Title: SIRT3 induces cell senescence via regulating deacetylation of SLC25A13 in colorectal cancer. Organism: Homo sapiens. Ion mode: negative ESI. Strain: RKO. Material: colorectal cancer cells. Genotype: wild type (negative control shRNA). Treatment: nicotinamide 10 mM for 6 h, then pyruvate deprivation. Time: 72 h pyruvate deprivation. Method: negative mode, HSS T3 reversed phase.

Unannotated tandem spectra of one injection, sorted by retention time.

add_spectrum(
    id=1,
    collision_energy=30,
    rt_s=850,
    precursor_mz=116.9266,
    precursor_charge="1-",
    ms2=[(116.9266, 100), (100.9240, 2), (99.9239, 13), (99.0070, 1), (73.0277, 10)]
)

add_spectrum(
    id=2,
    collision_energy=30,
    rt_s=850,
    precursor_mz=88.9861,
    ms2=[(88.9863, 42), (87.0069, 23), (79.0464, 7), (71.0120, 30), (60.9913, 100), (59.0121, 27)]
)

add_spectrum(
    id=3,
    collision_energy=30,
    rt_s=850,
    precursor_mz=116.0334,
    ms2=[(116.0334, 14), (99.9239, 100), (99.0069, 7), (98.0227, 2), (74.0229, 8), (73.0277, 96), (68.9295, 6), (59.0121, 3)]
)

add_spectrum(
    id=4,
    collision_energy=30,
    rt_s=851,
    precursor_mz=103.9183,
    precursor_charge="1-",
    ms2=[(103.9183, 100), (87.9233, 3), (75.0069, 6), (74.0229, 1), (72.9912, 6), (59.0120, 3)]
)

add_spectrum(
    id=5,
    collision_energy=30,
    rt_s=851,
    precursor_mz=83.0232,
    ms2=[(83.0232, 100), (69.4146, 1)]
)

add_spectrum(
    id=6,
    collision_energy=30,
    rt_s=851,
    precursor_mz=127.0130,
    ms2=[(127.0131, 100), (123.9519, 5), (99.9178, 6), (85.0389, 5), (85.0276, 6), (83.0481, 7), (82.0281, 26)]
)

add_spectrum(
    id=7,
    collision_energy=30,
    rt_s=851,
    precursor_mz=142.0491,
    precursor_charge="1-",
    ms2=[(142.0490, 100), (134.0517, 4), (100.8528, 4), (99.0431, 11), (86.0223, 4), (85.0077, 4), (69.0322, 5), (68.9273, 21)]
)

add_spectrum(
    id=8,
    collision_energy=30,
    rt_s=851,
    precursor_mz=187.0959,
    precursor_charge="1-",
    ms2=[(187.0958, 82), (175.9398, 4), (169.0855, 4), (159.8770, 69), (157.8611, 26), (143.9370, 17), (143.8972, 4), (143.8817, 6), (141.8663, 100), (126.0985, 7), (125.8713, 40), (125.0952, 95), (122.8923, 29), (116.9263, 8), (115.9188, 13), (103.9182, 4), (99.9472, 13), (99.9239, 22), (97.0639, 6), (78.9572, 6), (61.9866, 23), (59.0119, 5)]
)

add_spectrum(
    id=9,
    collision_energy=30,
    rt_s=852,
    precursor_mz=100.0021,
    ms2=[(100.0022, 100), (83.0118, 3), (73.0278, 20), (72.9913, 90), (71.0119, 6), (59.0120, 5), (57.0329, 45), (55.0173, 3)]
)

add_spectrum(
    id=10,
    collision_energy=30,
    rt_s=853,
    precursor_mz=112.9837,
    ms2=[(112.9836, 5), (96.0070, 5), (86.0227, 5), (85.0276, 8), (69.0328, 9), (68.9939, 100)]
)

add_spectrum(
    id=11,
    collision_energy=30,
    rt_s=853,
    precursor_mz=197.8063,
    ms2=[(197.8064, 100), (169.9058, 5), (162.8373, 78), (160.8403, 28), (153.8981, 10), (141.9107, 19), (123.9002, 7), (122.8923, 8), (103.9183, 25), (61.9866, 10)]
)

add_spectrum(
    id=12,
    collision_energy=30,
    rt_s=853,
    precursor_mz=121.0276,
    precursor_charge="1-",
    ms2=[(121.0276, 100), (108.0195, 1), (94.0279, 19), (66.0331, 1)]
)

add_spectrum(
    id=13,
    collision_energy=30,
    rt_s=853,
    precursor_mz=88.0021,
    ms2=[(88.0021, 18), (75.8821, 4), (75.0662, 4), (71.0120, 21), (60.9914, 100), (59.0122, 15)]
)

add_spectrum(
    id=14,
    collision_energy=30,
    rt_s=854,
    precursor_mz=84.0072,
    ms2=[(84.0074, 52), (57.9916, 100)]
)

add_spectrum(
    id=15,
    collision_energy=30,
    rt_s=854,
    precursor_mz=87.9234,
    ms2=[(87.9235, 4), (71.0120, 20), (60.9913, 100), (59.0121, 16)]
)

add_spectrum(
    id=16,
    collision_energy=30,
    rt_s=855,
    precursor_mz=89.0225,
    ms2=[(89.0225, 100), (87.0070, 2), (71.0120, 3), (60.9913, 11), (59.0121, 1)]
)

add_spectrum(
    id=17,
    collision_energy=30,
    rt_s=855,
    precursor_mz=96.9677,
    ms2=[(96.9678, 20), (78.9572, 100)]
)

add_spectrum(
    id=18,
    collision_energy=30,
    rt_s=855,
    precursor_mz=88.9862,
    ms2=[(88.9862, 57), (87.0069, 21), (71.0121, 24), (60.9913, 100), (59.0121, 16)]
)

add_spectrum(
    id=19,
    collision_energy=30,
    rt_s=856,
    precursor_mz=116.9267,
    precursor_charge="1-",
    ms2=[(116.9267, 100), (100.9241, 1), (99.9239, 14), (99.0070, 1), (74.0227, 1), (73.0277, 15), (59.0120, 1)]
)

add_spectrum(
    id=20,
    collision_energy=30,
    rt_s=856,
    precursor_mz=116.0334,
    ms2=[(116.0334, 15), (99.9239, 85), (99.0070, 9), (98.0228, 4), (88.0385, 5), (74.0230, 7), (73.0277, 100), (72.0436, 4), (59.0119, 4)]
)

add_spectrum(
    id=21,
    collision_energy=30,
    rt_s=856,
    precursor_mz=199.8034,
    ms2=[(199.8034, 100), (171.9026, 4), (164.8344, 65), (162.8374, 71), (156.1015, 3), (155.8951, 7), (143.9078, 15), (139.1107, 4), (125.8970, 6), (124.8892, 5), (103.9183, 24), (87.9234, 2), (61.9866, 8)]
)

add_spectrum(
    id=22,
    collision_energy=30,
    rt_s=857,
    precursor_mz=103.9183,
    ms2=[(103.9183, 100), (87.9233, 2), (75.0069, 7), (72.9913, 8), (59.0120, 3)]
)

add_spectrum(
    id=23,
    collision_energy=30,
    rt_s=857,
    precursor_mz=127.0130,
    ms2=[(127.0129, 100), (86.0229, 8), (84.0435, 20), (83.0487, 9), (82.0277, 34), (68.9308, 11), (68.9270, 15), (68.0434, 4)]
)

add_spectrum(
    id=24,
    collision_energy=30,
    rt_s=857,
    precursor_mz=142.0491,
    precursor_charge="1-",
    ms2=[(142.0489, 100), (114.0541, 8), (99.0431, 9), (85.0274, 5)]
)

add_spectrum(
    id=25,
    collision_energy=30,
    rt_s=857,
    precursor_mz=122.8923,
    ms2=[(122.8923, 92), (105.9340, 12), (96.0435, 13), (95.0120, 100), (94.0279, 30), (87.9235, 38), (82.0391, 4), (82.0278, 4), (81.0442, 2), (72.0637, 2), (71.0287, 3), (67.0285, 3), (66.0366, 2), (66.0332, 4), (65.0125, 3)]
)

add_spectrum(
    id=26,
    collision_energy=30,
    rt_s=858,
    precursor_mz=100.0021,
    ms2=[(100.0022, 99), (83.0118, 3), (73.0278, 26), (72.9913, 100), (71.1044, 3), (71.0117, 3), (59.0120, 16), (57.0329, 50), (55.0171, 2)]
)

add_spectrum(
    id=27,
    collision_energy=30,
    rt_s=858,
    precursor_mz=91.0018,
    ms2=[(71.0298, 4), (65.0127, 100)]
)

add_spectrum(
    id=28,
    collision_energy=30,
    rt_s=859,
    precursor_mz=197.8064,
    ms2=[(197.8064, 100), (169.9056, 7), (162.8373, 99), (160.8403, 36), (154.9032, 2), (153.8981, 11), (141.9107, 22), (123.9002, 9), (122.8923, 9), (103.9183, 33), (87.9236, 3), (61.9866, 10)]
)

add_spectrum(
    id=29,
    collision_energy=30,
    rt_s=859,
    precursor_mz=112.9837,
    ms2=[(112.9837, 5), (96.0072, 6), (86.0229, 5), (85.0277, 7), (69.0327, 11), (68.9939, 100)]
)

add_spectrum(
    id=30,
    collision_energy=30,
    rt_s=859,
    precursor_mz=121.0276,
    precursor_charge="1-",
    ms2=[(121.0276, 100), (108.0199, 1), (94.0279, 19), (66.0330, 1)]
)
